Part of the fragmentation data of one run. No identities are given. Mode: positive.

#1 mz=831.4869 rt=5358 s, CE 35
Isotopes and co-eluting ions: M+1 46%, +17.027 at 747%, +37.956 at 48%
  373.1833 0.722
  419.1343 0.405
  533.3276 0.261
  611.6355 0.284
  693.3738 0.200
  707.9162 0.338
  725.3181 0.275
  727.2481 0.245
  812.3109 0.213
  813.3472 1.000

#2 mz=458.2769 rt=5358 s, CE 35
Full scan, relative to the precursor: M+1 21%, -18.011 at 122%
  235.7863 0.211
  337.9766 0.332
  345.0981 0.284
  384.3245 0.240
  409.1228 0.337
  417.3301 0.226
  427.2323 0.324
  435.8712 0.180
  439.9964 1.000
  440.8750 0.623

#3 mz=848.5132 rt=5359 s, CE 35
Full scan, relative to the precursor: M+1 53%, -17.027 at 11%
  313.0224 0.036
  373.3583 0.060
  415.1203 0.026
  417.0376 0.032
  549.1456 0.037
  727.2570 0.207
  743.5881 0.028
  787.4277 0.041
  830.7997 0.098
  831.4107 1.000

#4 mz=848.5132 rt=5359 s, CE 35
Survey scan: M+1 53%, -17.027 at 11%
  331.1878 0.062
  373.3217 0.086
  374.3667 0.061
  401.1400 0.062
  417.3159 0.072
  440.9941 0.064
  727.5046 0.153
  728.4892 0.083
  831.3737 1.000
  832.3604 0.966

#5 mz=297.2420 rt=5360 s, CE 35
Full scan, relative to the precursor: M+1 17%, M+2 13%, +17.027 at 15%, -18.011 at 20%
  183.0990 0.041
  197.1517 0.082
  211.2007 0.084
  221.1903 0.035
  225.1364 0.098
  237.2188 0.042
  239.1949 0.187
  243.2044 0.035
  261.2598 0.046
  279.1879 1.000

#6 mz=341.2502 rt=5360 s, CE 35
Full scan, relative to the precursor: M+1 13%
  247.1484 0.022
  305.3276 0.036
  323.2626 1.000

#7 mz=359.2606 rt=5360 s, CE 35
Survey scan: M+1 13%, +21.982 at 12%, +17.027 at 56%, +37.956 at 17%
  251.2733 0.228
  265.2864 0.168
  323.3636 0.020
  341.2743 1.000

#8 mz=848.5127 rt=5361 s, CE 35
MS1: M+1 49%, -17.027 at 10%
  353.2062 0.032
  373.0910 0.053
  416.9955 0.065
  727.2516 0.155
  728.3336 0.063
  743.3340 0.035
  787.3799 0.048
  788.4042 0.035
  831.3088 1.000
  832.3784 0.487

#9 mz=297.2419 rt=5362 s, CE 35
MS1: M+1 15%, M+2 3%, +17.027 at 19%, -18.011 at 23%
  138.9577 0.023
  183.1363 0.048
  197.0858 0.052
  211.0638 0.041
  224.9674 0.093
  237.2431 0.074
  239.1651 0.154
  243.2018 0.026
  261.1989 0.039
  279.1782 1.000

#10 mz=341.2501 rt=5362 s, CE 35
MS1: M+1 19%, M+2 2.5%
  247.1566 0.035
  305.3520 0.040
  323.2405 1.000

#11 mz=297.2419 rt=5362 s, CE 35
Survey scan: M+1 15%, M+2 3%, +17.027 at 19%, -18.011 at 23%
  157.1521 0.068
  183.0983 0.087
  185.0181 0.054
  198.8913 0.159
  221.1994 0.053
  240.1241 0.082
  241.0641 0.159
  245.2609 0.090
  263.1509 0.175
  281.1440 1.000

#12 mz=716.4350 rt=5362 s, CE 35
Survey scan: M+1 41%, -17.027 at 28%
  225.1718 0.025
  251.0764 0.033
  373.2516 0.059
  375.1212 0.024
  443.1639 0.026
  549.2715 0.033
  551.0986 0.031
  595.1182 0.101
  680.6516 0.028
  699.2549 1.000

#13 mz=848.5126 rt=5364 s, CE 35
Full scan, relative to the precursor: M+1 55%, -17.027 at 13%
  313.2385 0.042
  373.2441 0.090
  374.2157 0.042
  416.8902 0.041
  593.3492 0.040
  727.2186 0.153
  728.2994 0.077
  787.3089 0.047
  831.3118 1.000
  832.2858 0.495

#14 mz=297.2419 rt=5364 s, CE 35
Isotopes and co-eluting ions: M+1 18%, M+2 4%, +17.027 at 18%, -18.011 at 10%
  197.0216 0.066
  211.1396 0.060
  221.1695 0.031
  225.0986 0.055
  237.0370 0.060
  239.1930 0.181
  251.1836 0.033
  255.2434 0.029
  261.1789 0.046
  279.1777 1.000

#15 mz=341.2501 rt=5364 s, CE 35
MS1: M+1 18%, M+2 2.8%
  247.2861 0.047
  323.2978 1.000

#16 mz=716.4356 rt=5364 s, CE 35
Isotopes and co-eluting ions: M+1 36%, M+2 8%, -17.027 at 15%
  595.3631 0.089
  611.4708 0.033
  699.2308 1.000

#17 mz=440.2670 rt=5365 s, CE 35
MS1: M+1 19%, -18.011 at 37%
  147.1853 0.134
  281.0688 0.108
  312.2513 0.227
  384.0814 0.068
  393.9621 0.088
  404.8556 0.440
  409.3232 0.095
  421.4668 0.122
  422.3021 0.860
  423.3399 1.000

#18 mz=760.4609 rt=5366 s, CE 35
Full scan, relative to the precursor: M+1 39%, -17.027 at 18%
  311.2824 0.043
  479.0698 0.038
  593.2159 0.033
  636.9271 0.031
  639.3228 0.105
  699.4149 0.042
  743.3445 1.000

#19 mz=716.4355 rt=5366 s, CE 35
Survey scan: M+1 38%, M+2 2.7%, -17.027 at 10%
  265.0814 0.031
  309.2033 0.052
  329.2400 0.035
  359.0361 0.032
  373.0447 0.099
  462.7905 0.029
  507.1694 0.056
  593.0732 0.028
  595.5040 0.179
  699.2053 1.000

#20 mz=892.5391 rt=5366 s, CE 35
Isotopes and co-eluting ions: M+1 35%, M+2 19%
  445.0549 0.078
  494.4450 0.081
  593.2991 0.112
  667.9614 0.097
  743.3040 0.075
  771.1808 0.105
  828.9582 0.104
  831.2917 0.145
  875.0504 1.000
  875.6542 0.581

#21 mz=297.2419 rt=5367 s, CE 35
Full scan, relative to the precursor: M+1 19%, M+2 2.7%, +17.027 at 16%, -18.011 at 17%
  96.9592 0.029
  138.8387 0.027
  171.2081 0.069
  198.1133 0.021
  198.9926 0.050
  216.8454 0.020
  239.0693 0.039
  263.1788 0.157
  270.9885 0.023
  281.1420 1.000

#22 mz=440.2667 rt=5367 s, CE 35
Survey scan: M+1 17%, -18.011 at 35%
  210.8571 0.181
  277.1268 0.333
  323.8884 0.200
  325.6584 0.281
  336.3691 0.185
  366.1751 0.237
  396.1495 0.216
  404.9044 0.263
  422.2907 1.000
  423.3235 0.778

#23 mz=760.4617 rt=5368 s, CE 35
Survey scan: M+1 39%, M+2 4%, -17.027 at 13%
  225.1032 0.030
  264.9586 0.020
  353.3041 0.028
  373.1071 0.076
  417.2554 0.058
  549.3892 0.020
  639.3983 0.176
  655.2807 0.021
  699.2269 0.024
  743.2927 1.000

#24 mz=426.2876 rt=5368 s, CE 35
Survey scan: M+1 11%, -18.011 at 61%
  171.0418 0.093
  187.0143 0.096
  265.2099 0.140
  281.1964 0.179
  299.2791 0.088
  335.2839 0.096
  391.2557 0.153
  408.1142 1.000
  409.3440 0.245
  416.7884 0.140

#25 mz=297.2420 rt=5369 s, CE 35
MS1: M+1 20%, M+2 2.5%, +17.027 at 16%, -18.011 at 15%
  111.0091 0.025
  183.0582 0.024
  185.0020 0.027
  241.3057 0.070
  245.2109 0.021
  263.2808 0.147
  281.1640 1.000

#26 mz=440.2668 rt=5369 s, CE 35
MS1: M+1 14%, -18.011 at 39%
  133.0633 0.055
  245.2393 0.102
  277.0396 0.068
  300.0239 0.049
  353.1600 0.068
  356.8512 0.055
  367.0493 0.084
  386.6863 0.234
  404.4529 0.128
  423.3002 1.000

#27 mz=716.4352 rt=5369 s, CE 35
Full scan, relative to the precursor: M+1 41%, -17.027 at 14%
  373.1534 0.035
  463.2654 0.029
  567.2421 0.041
  595.2823 0.081
  596.3294 0.047
  611.4489 0.028
  612.2642 0.027
  654.4149 0.024
  699.2706 1.000
  700.3654 0.684

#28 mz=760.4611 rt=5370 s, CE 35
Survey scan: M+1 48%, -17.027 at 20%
  309.1420 0.024
  343.3129 0.021
  445.1409 0.028
  479.0771 0.032
  551.5706 0.028
  593.2453 0.035
  639.3902 0.091
  655.2646 0.025
  742.0811 0.037
  743.3570 1.000

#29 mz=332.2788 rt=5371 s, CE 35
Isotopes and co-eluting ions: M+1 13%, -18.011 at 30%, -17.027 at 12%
  149.0989 0.239
  151.1207 0.228
  158.8877 0.179
  168.9082 0.422
  239.1973 0.290
  261.2532 0.240
  279.1490 0.623
  283.2013 0.479
  314.3638 0.780
  315.1102 1.000

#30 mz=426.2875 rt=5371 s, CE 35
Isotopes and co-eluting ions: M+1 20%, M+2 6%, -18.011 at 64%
  175.0556 0.080
  279.9449 0.110
  281.2567 0.113
  311.0510 0.119
  314.3629 0.088
  329.3958 0.101
  380.0101 0.087
  390.2905 0.172
  391.2714 0.164
  408.2564 1.000

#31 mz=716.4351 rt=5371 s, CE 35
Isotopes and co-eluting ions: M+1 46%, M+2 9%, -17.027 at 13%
  251.2699 0.024
  309.2649 0.026
  313.0768 0.026
  373.1868 0.046
  594.2149 0.033
  595.3615 0.071
  596.3432 0.123
  655.2327 0.027
  699.2525 1.000
  700.3340 0.752

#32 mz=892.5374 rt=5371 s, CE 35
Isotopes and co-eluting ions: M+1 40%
  353.2823 0.077
  441.1153 0.098
  621.7371 0.107
  655.2304 0.062
  678.5798 0.076
  681.4479 0.086
  762.4112 0.063
  771.4338 0.163
  862.8091 0.172
  875.2911 1.000

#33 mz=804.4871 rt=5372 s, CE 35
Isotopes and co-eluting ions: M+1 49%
  265.3210 0.024
  309.2231 0.023
  353.1275 0.058
  373.3340 0.104
  416.9399 0.035
  683.3137 0.215
  699.3337 0.026
  743.2408 0.022
  786.7697 0.077
  787.4080 1.000

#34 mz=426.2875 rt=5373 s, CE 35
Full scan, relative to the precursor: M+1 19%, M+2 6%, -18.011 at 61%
  259.0091 0.123
  300.1283 0.167
  332.2809 0.171
  339.3564 0.164
  347.3463 0.255
  365.2353 0.312
  377.1841 0.210
  390.8088 0.393
  408.2304 1.000
  409.4716 0.462

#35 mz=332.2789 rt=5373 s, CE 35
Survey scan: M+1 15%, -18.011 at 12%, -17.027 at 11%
  168.9626 0.354
  185.1126 0.409
  211.0290 0.245
  224.9190 0.451
  279.3417 0.405
  283.1413 0.292
  300.9438 0.262
  314.3655 0.753
  315.0659 1.000
  317.0870 0.282

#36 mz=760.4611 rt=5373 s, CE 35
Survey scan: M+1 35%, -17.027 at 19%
  373.3332 0.040
  376.0745 0.033
  403.1705 0.035
  506.4625 0.051
  639.2263 0.077
  640.3832 0.065
  656.2128 0.048
  697.7852 0.045
  743.3940 0.390
  744.3620 1.000

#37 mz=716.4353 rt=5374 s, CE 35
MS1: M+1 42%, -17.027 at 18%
  265.0291 0.024
  309.0777 0.021
  373.1160 0.089
  417.1323 0.036
  418.0176 0.023
  595.2498 0.084
  596.3708 0.054
  655.2444 0.041
  699.2839 1.000
  700.3723 0.509

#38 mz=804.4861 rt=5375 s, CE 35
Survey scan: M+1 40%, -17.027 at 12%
  353.2648 0.042
  373.2983 0.068
  417.1233 0.038
  441.2957 0.025
  460.9269 0.029
  655.2864 0.025
  683.3819 0.156
  699.3465 0.036
  743.2647 0.054
  787.3763 1.000

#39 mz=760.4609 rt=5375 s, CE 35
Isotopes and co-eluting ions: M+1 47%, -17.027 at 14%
  251.1489 0.107
  374.3228 0.218
  479.7911 0.050
  599.0971 0.064
  636.9155 0.054
  639.2851 0.076
  640.2959 0.538
  700.1010 0.107
  743.7579 0.552
  744.4641 1.000

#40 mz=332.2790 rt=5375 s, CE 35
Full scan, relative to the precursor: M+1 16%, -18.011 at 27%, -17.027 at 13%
  195.1211 0.149
  220.9811 0.150
  227.2765 0.249
  229.0608 0.237
  279.2181 0.186
  283.1034 0.257
  286.9229 0.272
  297.2877 0.192
  314.1918 1.000
  315.2279 0.911

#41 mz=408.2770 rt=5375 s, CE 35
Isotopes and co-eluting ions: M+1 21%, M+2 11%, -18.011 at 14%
  122.9535 0.149
  181.0247 0.205
  191.9352 0.254
  322.9184 0.296
  357.2184 0.225
  359.2958 0.225
  362.2682 0.397
  367.2602 0.658
  373.1823 0.447
  390.3605 1.000

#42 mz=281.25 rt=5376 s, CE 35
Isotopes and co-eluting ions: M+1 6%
  146.9124 0.033
  151.0629 0.035
  155.0176 0.042
  163.1203 0.044
  171.0287 0.044
  182.8983 0.116
  203.0734 0.043
  221.1548 0.038
  250.1029 0.043
  263.2402 1.000

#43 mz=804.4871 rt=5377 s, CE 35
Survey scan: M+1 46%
  294.9551 0.033
  353.3345 0.031
  373.1567 0.028
  491.3445 0.038
  505.0799 0.034
  593.2418 0.035
  655.4417 0.040
  683.3467 0.155
  743.3603 0.032
  787.3141 1.000

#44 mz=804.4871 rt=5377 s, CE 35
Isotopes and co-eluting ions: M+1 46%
  309.0900 0.043
  353.2643 0.028
  373.2776 0.086
  397.1475 0.044
  489.2201 0.026
  683.3549 0.125
  684.4096 0.044
  699.2066 0.030
  787.3193 1.000
  788.4492 0.562

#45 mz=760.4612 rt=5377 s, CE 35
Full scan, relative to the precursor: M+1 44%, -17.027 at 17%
  224.8252 0.040
  353.3406 0.025
  374.2257 0.040
  636.9608 0.035
  638.3551 0.056
  639.4531 0.103
  640.2950 0.068
  700.2859 0.039
  743.2619 0.671
  744.3220 1.000

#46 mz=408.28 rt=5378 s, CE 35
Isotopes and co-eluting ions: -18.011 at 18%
  156.9205 0.428
  183.1022 0.921
  322.8983 0.389
  336.7962 0.393
  341.1850 0.953
  355.0626 0.437
  358.4420 0.482
  367.0924 0.640
  373.3597 1.000
  377.4236 0.565

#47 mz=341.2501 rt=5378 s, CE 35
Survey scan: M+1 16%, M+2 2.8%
  294.2206 0.022
  301.1808 0.060
  312.2733 0.028
  325.2264 1.000

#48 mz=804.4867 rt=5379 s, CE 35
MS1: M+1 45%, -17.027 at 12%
  353.1591 0.030
  373.2307 0.054
  374.3621 0.027
  401.2410 0.040
  683.3652 0.129
  684.3763 0.052
  699.2546 0.026
  743.3010 0.036
  787.3266 1.000
  788.4033 0.516

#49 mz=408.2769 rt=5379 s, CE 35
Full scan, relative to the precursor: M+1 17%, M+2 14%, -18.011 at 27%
  165.8322 0.140
  195.1846 0.142
  290.0629 0.127
  337.1474 0.121
  341.1686 0.292
  359.3308 0.263
  367.2531 0.166
  372.2441 0.144
  384.8005 0.164
  390.4208 1.000

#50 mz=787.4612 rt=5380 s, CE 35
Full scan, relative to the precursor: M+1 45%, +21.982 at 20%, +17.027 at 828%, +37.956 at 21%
  269.2511 0.160
  373.2997 0.880
  462.9678 0.182
  577.0163 0.191
  595.7064 0.248
  664.9240 0.167
  683.1124 1.000
  743.1573 0.230
  768.9855 0.434
  770.2631 0.208

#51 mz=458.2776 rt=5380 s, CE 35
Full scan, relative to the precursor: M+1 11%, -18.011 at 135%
  173.1517 0.078
  295.0625 0.078
  314.9086 0.103
  325.8749 0.118
  369.2754 0.091
  391.2227 0.077
  408.7599 0.214
  439.2861 0.096
  440.3706 1.000
  441.2387 0.514

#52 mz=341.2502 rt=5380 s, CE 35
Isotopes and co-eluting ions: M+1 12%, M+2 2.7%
  123.0772 0.028
  307.1857 0.033
  312.1334 0.021
  325.2567 1.000

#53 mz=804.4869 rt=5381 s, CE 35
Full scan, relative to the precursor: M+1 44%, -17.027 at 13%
  265.1864 0.033
  373.2123 0.084
  374.1295 0.039
  460.5520 0.033
  683.2612 0.185
  684.2352 0.076
  743.2704 0.036
  744.3592 0.043
  787.3117 1.000
  788.2923 0.819

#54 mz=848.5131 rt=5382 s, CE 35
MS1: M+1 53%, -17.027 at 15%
  373.0998 0.106
  441.2825 0.025
  442.8804 0.031
  485.0671 0.029
  611.4510 0.021
  727.2328 0.104
  743.3011 0.035
  787.0458 0.042
  829.9442 0.035
  831.2952 1.000

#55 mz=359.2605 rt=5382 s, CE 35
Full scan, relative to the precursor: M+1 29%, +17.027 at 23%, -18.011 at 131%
  186.9749 0.046
  233.1105 0.024
  247.1008 0.037
  251.2904 0.223
  315.2131 0.033
  341.3084 1.000

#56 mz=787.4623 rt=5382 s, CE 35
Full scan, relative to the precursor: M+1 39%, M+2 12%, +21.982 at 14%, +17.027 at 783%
  266.8412 0.300
  373.2995 0.524
  417.3688 0.271
  593.1500 0.422
  660.1353 0.278
  683.3139 0.664
  743.3638 1.000
  762.2874 0.244
  769.3956 0.380
  770.1707 0.220

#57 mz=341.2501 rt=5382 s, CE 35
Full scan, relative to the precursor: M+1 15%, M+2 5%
  122.9339 0.020
  247.2185 0.030
  307.1341 0.068
  325.1827 1.000

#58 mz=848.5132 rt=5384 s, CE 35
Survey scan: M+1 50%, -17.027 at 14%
  277.1076 0.037
  373.3228 0.061
  416.6846 0.043
  417.2935 0.032
  637.2056 0.028
  727.5220 0.042
  743.1899 0.050
  786.9995 0.040
  806.7033 0.036
  831.3169 1.000

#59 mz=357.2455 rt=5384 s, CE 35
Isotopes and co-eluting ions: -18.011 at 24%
  247.2685 0.038
  251.3123 0.242
  265.1774 0.121
  315.2802 0.045
  323.2655 0.054
  341.3027 1.000

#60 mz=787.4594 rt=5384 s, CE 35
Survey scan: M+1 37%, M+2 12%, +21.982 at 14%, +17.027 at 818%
  248.8560 0.469
  311.1639 0.912
  373.1814 1.000
  639.2126 0.415
  681.0803 0.607
  682.7357 0.981
  699.6368 0.573
  727.8018 0.943
  756.0602 0.608
  769.6144 0.547

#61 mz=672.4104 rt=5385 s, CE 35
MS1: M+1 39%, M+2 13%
  373.3795 0.040
  417.0803 0.021
  533.4894 0.023
  551.3314 0.136
  571.7145 0.024
  611.1168 0.020
  612.4781 0.025
  637.1172 0.033
  654.7452 0.247
  655.4057 1.000

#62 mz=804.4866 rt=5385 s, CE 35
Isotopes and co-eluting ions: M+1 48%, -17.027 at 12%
  373.2431 0.053
  374.4387 0.065
  623.7788 0.036
  683.5349 0.036
  684.3583 0.090
  685.3875 0.080
  745.2264 0.034
  770.5382 0.048
  788.3027 1.000
  789.4593 0.379

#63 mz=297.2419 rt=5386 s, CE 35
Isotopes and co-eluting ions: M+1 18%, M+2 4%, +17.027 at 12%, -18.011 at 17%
  196.9681 0.036
  199.0409 0.043
  221.1528 0.028
  225.1361 0.041
  237.2017 0.043
  239.1591 0.217
  251.2847 0.037
  261.2554 0.042
  279.1488 1.000
  280.1565 0.039

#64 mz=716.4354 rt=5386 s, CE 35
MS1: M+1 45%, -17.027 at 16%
  354.8001 0.024
  373.1064 0.046
  397.0165 0.022
  593.3033 0.029
  595.3320 0.103
  611.3571 0.070
  655.4579 0.055
  680.0297 0.026
  697.2114 0.041
  699.2935 1.000

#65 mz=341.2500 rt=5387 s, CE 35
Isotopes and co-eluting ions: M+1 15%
  108.9553 0.020
  187.1886 0.030
  247.2023 0.060
  299.2778 0.022
  305.3275 0.039
  323.2799 1.000

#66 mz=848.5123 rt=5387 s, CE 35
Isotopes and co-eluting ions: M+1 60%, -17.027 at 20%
  373.0832 0.044
  397.2228 0.087
  416.9803 0.063
  681.3150 0.068
  725.3740 0.042
  727.4101 0.162
  743.2468 0.060
  758.2009 0.043
  787.4615 0.062
  831.2960 1.000

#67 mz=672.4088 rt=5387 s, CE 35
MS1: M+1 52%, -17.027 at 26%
  373.3590 0.025
  417.0305 0.023
  551.3065 0.101
  611.0331 0.030
  637.4316 0.033
  653.6208 0.023
  655.2575 1.000

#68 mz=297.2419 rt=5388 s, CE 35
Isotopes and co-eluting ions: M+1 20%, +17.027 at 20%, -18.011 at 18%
  183.1225 0.033
  197.1257 0.042
  211.0819 0.023
  221.1653 0.031
  225.2131 0.035
  237.1997 0.072
  239.2903 0.235
  261.2206 0.069
  279.1791 1.000
  280.2199 0.035

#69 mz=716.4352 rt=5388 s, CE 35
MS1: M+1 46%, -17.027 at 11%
  309.1318 0.027
  311.2867 0.024
  313.2811 0.030
  373.1635 0.033
  417.0909 0.035
  549.2379 0.022
  593.3113 0.022
  595.4133 0.075
  689.8526 0.021
  699.3177 1.000

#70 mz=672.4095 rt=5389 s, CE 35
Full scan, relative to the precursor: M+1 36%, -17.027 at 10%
  373.2585 0.032
  417.0254 0.030
  551.2977 0.099
  637.1608 0.023
  653.8658 0.021
  655.3170 1.000

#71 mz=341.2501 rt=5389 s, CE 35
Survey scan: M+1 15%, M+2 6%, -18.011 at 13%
  121.0838 0.025
  168.9863 0.023
  183.0898 0.021
  187.1713 0.023
  211.0104 0.031
  247.2960 0.059
  299.3286 0.028
  305.2053 0.037
  313.2831 0.035
  323.2263 1.000

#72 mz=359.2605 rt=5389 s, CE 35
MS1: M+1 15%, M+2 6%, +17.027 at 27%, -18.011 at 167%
  132.9495 0.026
  251.2470 0.365
  313.0749 0.021
  327.3049 0.025
  341.2557 1.000

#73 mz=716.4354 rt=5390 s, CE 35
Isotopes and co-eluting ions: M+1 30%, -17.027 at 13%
  309.1525 0.020
  373.3251 0.027
  416.9749 0.028
  593.1991 0.022
  595.3168 0.165
  611.1702 0.055
  654.8638 0.039
  655.5447 0.022
  697.5594 0.020
  699.2125 1.000

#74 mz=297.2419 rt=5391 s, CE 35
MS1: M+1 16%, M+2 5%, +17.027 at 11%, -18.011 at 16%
  139.0416 0.028
  183.2231 0.023
  197.0576 0.045
  221.2098 0.056
  237.2452 0.070
  239.1261 0.209
  257.1932 0.027
  279.2339 1.000
  280.2231 0.028

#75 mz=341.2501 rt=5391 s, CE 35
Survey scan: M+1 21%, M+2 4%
  143.0250 0.023
  186.9999 0.052
  247.3036 0.055
  299.3013 0.025
  305.3057 0.043
  323.3274 1.000

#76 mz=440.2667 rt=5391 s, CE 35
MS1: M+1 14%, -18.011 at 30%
  203.0685 0.127
  245.2186 0.174
  285.3348 0.124
  367.9776 0.067
  387.2878 0.202
  395.8549 0.071
  403.4718 0.183
  405.1647 0.068
  422.4612 0.575
  423.4560 1.000

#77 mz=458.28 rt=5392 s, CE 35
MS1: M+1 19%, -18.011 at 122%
  299.3447 0.280
  319.2472 0.219
  366.2421 0.315
  367.3207 0.281
  409.4579 0.294
  415.3336 0.201
  427.2229 0.185
  439.4631 0.640
  440.2095 1.000
  441.0592 0.762

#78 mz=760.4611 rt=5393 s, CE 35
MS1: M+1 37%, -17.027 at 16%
  373.2844 0.052
  417.0841 0.033
  445.0912 0.023
  639.2410 0.146
  699.3145 0.047
  743.3672 1.000

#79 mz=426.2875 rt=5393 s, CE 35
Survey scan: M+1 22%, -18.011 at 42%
  135.0649 0.099
  243.9804 0.069
  273.3257 0.052
  325.2396 0.142
  346.0665 0.056
  366.9099 0.056
  381.2794 0.131
  391.1777 0.058
  408.1959 1.000
  417.8930 0.183

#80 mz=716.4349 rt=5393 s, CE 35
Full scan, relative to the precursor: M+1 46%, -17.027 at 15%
  311.1501 0.040
  353.4062 0.029
  417.3606 0.035
  551.3612 0.027
  595.2502 0.110
  596.3306 0.061
  655.4083 0.029
  656.3690 0.020
  699.3044 1.000
  700.3415 0.465

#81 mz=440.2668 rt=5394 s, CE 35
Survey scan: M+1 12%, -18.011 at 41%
  169.0181 0.141
  203.0895 0.240
  365.9306 0.176
  386.7432 0.172
  390.7237 0.210
  404.3181 0.287
  410.5029 0.236
  421.3799 0.566
  422.3415 0.570
  423.2417 1.000

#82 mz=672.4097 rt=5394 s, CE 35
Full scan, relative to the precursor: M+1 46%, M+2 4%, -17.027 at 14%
  373.1201 0.043
  418.1252 0.032
  551.3398 0.116
  552.3356 0.139
  612.3914 0.085
  615.8404 0.031
  638.4329 0.046
  654.7547 0.177
  655.3724 0.602
  656.2800 1.000

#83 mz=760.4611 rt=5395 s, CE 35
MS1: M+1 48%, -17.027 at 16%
  373.2185 0.079
  416.8864 0.022
  595.3339 0.024
  639.3852 0.116
  655.3313 0.025
  699.3715 0.064
  743.2901 1.000

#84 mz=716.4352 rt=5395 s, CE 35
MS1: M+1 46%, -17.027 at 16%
  373.1017 0.043
  417.1119 0.021
  595.2755 0.114
  596.4216 0.074
  611.1369 0.026
  656.5019 0.030
  699.2535 1.000
  700.3482 0.520

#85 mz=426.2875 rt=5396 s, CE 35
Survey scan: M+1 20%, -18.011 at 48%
  152.9851 0.097
  199.1516 0.078
  293.3646 0.068
  327.1760 0.142
  332.0765 0.148
  339.1247 0.082
  357.0042 0.185
  390.9298 0.232
  408.2930 1.000
  409.3488 0.291

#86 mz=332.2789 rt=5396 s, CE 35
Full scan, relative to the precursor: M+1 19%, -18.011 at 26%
  111.1130 0.196
  227.2387 0.414
  239.2233 0.218
  249.1128 0.371
  251.8866 0.337
  279.3222 1.000
  291.0049 0.184
  301.0759 0.390
  314.1787 0.591
  315.1546 0.970

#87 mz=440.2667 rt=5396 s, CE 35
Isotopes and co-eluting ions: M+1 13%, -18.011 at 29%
  132.9741 0.080
  285.2704 0.166
  339.2470 0.073
  351.4042 0.172
  391.3723 0.124
  404.2745 0.124
  421.2523 0.601
  422.1986 0.804
  423.2556 1.000
  425.3795 0.069

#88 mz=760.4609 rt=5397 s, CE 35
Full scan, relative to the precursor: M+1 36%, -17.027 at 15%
  353.1623 0.042
  373.2987 0.075
  417.0781 0.030
  505.1294 0.025
  639.3100 0.167
  655.1900 0.021
  699.3723 0.040
  743.3536 1.000

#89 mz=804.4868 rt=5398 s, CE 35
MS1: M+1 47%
  225.0342 0.023
  250.9903 0.025
  353.1045 0.029
  373.2148 0.082
  417.1091 0.044
  523.2872 0.023
  683.2155 0.138
  699.4499 0.039
  743.1550 0.025
  787.3208 1.000

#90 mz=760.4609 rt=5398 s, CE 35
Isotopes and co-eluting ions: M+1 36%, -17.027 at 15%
  309.0258 0.040
  373.3292 0.063
  551.3279 0.032
  639.6154 0.190
  640.4722 0.057
  655.5005 0.037
  656.3613 0.033
  699.4364 0.039
  743.2503 0.771
  744.2690 1.000

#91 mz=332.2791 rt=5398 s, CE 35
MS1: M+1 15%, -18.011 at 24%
  171.0229 0.144
  176.8494 0.155
  239.0369 0.166
  261.2464 0.283
  279.1833 0.244
  283.1309 0.464
  297.0845 0.189
  302.1615 0.206
  314.1819 1.000
  315.2283 0.240

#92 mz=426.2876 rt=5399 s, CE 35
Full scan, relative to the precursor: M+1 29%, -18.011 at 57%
  203.1713 0.186
  236.7791 0.123
  265.3208 0.334
  300.1304 0.301
  373.4232 0.182
  379.3360 0.131
  390.8310 0.373
  407.6975 0.792
  408.3142 1.000
  409.4542 0.551

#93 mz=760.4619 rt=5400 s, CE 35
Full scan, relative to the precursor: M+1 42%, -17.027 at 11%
  373.3237 0.056
  374.1494 0.038
  401.0165 0.026
  417.1721 0.041
  639.0991 0.067
  640.3636 0.170
  656.3718 0.036
  700.2574 0.029
  743.2903 0.398
  744.2970 1.000

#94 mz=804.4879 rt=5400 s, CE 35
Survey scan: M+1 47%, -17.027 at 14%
  309.0571 0.038
  373.3000 0.042
  401.2576 0.022
  416.9430 0.052
  549.1508 0.027
  655.3652 0.044
  681.2003 0.043
  683.3601 0.178
  787.3687 1.000

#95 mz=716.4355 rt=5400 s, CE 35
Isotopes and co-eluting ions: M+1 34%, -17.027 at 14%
  313.2153 0.061
  373.0408 0.086
  416.7810 0.048
  418.1911 0.053
  595.3481 0.133
  596.3848 0.105
  611.9055 0.046
  656.3102 0.055
  699.3203 1.000
  700.2381 0.826

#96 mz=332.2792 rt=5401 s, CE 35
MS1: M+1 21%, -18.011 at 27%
  154.8583 0.168
  171.1906 0.103
  223.0941 0.149
  227.1307 0.132
  239.2251 0.127
  279.2548 0.716
  282.9018 0.119
  300.8641 0.212
  314.1849 1.000
  315.1108 0.437

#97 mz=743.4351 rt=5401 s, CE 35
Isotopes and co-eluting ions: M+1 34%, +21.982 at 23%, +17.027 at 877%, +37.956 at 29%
  225.0815 0.240
  309.2599 0.190
  313.0427 0.186
  339.3372 0.349
  373.1619 0.331
  639.2969 1.000
  655.3566 0.274
  699.4566 0.396
  720.2432 0.281
  725.2950 0.203

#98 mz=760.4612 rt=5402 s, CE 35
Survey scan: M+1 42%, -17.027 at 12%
  373.3220 0.062
  374.4313 0.052
  416.9360 0.031
  548.9069 0.036
  637.2953 0.045
  639.4731 0.131
  640.4000 0.123
  656.4075 0.025
  743.3491 0.919
  744.4287 1.000

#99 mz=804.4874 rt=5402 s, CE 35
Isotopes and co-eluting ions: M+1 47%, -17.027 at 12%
  309.1400 0.021
  313.1072 0.024
  353.1302 0.029
  373.2929 0.058
  417.2001 0.027
  441.2896 0.022
  549.3196 0.029
  683.3463 0.117
  743.1174 0.032
  787.3521 1.000

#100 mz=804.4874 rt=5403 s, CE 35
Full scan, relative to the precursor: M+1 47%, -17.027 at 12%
  357.2372 0.027
  371.3347 0.031
  373.2949 0.090
  374.1891 0.025
  682.6813 0.079
  683.3043 0.199
  684.3452 0.075
  699.2456 0.027
  787.2817 1.000
  788.3527 0.413

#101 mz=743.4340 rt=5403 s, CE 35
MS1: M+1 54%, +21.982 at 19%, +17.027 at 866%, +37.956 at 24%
  251.0646 0.182
  309.1138 0.162
  373.2050 1.000
  383.0869 0.139
  417.2807 0.281
  535.3147 0.279
  592.8047 0.132
  639.3323 0.905
  699.2364 0.626
  725.3594 0.706

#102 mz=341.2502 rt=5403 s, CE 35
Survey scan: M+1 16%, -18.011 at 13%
  111.0589 0.023
  123.1397 0.044
  137.0273 0.021
  227.0137 0.020
  234.1215 0.028
  247.2393 0.038
  269.2164 0.022
  294.2898 0.031
  301.2598 0.023
  325.2633 1.000

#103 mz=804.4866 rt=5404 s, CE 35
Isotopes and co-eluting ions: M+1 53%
  357.8419 0.076
  373.1291 0.110
  400.3591 0.072
  417.1252 0.153
  463.3887 0.088
  595.2468 0.067
  612.4059 0.119
  683.3669 0.167
  787.3157 0.973
  788.3577 1.000

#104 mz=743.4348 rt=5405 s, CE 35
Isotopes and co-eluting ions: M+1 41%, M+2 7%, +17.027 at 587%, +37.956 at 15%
  225.2397 0.421
  373.2377 0.558
  419.2331 0.227
  594.9582 0.360
  639.2926 0.758
  655.2629 0.310
  699.5430 0.254
  700.2188 0.274
  706.8095 0.210
  725.2412 1.000

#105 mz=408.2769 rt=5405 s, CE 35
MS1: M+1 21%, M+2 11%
  200.9958 0.186
  237.1598 0.307
  323.2761 0.220
  333.9888 0.164
  341.3367 0.161
  359.0595 0.185
  377.1083 0.302
  389.7486 0.416
  390.4101 1.000
  391.3965 0.180

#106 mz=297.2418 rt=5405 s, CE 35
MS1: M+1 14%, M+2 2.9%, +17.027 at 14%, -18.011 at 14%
  109.0488 0.033
  138.8683 0.041
  157.0224 0.024
  179.2089 0.065
  182.1224 0.024
  197.1866 0.075
  211.1504 0.063
  239.0753 0.032
  263.2777 0.576
  281.0768 1.000

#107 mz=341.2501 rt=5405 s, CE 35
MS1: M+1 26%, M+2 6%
  189.0960 0.021
  247.0903 0.023
  249.3065 0.026
  301.2148 0.070
  307.3088 0.024
  325.2337 1.000

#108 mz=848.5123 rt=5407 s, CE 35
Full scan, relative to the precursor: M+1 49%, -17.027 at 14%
  353.2953 0.037
  373.2906 0.178
  567.1176 0.057
  640.1483 0.047
  681.2449 0.097
  727.5589 0.041
  781.3170 0.044
  787.5198 0.053
  830.1968 0.101
  831.2385 1.000

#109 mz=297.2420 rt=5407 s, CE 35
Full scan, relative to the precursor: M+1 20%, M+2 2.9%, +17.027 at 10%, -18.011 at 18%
  154.9595 0.034
  157.0182 0.032
  185.1048 0.036
  197.0505 0.048
  198.9102 0.033
  211.2314 0.048
  225.1255 0.044
  245.2216 0.164
  263.1970 0.570
  281.1394 1.000

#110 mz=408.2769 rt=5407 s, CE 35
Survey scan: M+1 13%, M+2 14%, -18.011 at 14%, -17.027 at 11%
  132.8334 0.129
  156.8915 0.122
  173.0980 0.150
  201.0819 0.092
  281.1761 0.130
  323.0561 0.140
  335.3279 0.100
  341.2641 0.288
  373.3885 0.152
  390.2382 1.000

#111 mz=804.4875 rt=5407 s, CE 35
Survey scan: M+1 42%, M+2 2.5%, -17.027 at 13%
  353.2840 0.036
  374.0228 0.045
  401.9214 0.029
  446.4524 0.041
  549.1653 0.033
  655.3442 0.043
  684.2355 0.060
  699.7000 0.032
  787.2938 1.000
  788.2946 0.473

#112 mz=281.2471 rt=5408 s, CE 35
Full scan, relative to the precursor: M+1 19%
  137.1176 0.046
  154.9982 0.050
  161.1425 0.076
  169.1596 0.121
  175.2271 0.059
  223.2332 0.116
  225.1644 0.061
  239.1690 0.146
  245.2212 0.369
  263.1827 1.000

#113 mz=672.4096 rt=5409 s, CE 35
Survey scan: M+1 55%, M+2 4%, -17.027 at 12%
  339.1281 0.022
  417.1566 0.024
  551.3382 0.118
  649.1697 0.029
  653.8431 0.040
  655.2358 1.000

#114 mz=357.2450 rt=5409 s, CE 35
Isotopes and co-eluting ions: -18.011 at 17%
  137.1418 0.033
  149.1208 0.026
  251.1748 0.401
  265.2530 0.217
  315.1693 0.040
  318.1018 0.052
  323.1690 0.046
  327.8660 0.048
  341.2412 1.000
  341.9711 0.025

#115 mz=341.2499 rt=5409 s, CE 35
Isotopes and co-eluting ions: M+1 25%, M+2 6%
  175.0554 0.030
  246.8641 0.033
  249.1512 0.036
  307.1943 0.033
  324.1728 0.026
  325.3429 1.000

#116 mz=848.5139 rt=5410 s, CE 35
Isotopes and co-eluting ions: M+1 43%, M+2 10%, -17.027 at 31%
  265.0732 0.031
  295.2837 0.043
  309.3716 0.031
  313.1641 0.032
  373.2731 0.071
  551.6429 0.051
  699.1708 0.047
  727.0820 0.049
  744.3578 0.036
  831.2522 1.000

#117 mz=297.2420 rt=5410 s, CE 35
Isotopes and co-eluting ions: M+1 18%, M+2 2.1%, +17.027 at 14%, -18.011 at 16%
  96.9009 0.032
  171.0656 0.038
  182.8831 0.036
  197.0777 0.037
  211.0339 0.065
  221.1394 0.037
  239.1723 0.021
  245.3106 0.080
  263.2052 0.455
  281.1620 1.000

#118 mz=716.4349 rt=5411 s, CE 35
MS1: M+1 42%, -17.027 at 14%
  373.1580 0.050
  417.1690 0.056
  592.9906 0.026
  595.2800 0.139
  611.3295 0.022
  655.3345 0.034
  699.1933 1.000

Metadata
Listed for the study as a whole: food metagenome, blank sample
Mass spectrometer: LTQ-FT (Thermo Fisher Scientific)
Sample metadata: food: Yogurt; organism: food metagenome
Data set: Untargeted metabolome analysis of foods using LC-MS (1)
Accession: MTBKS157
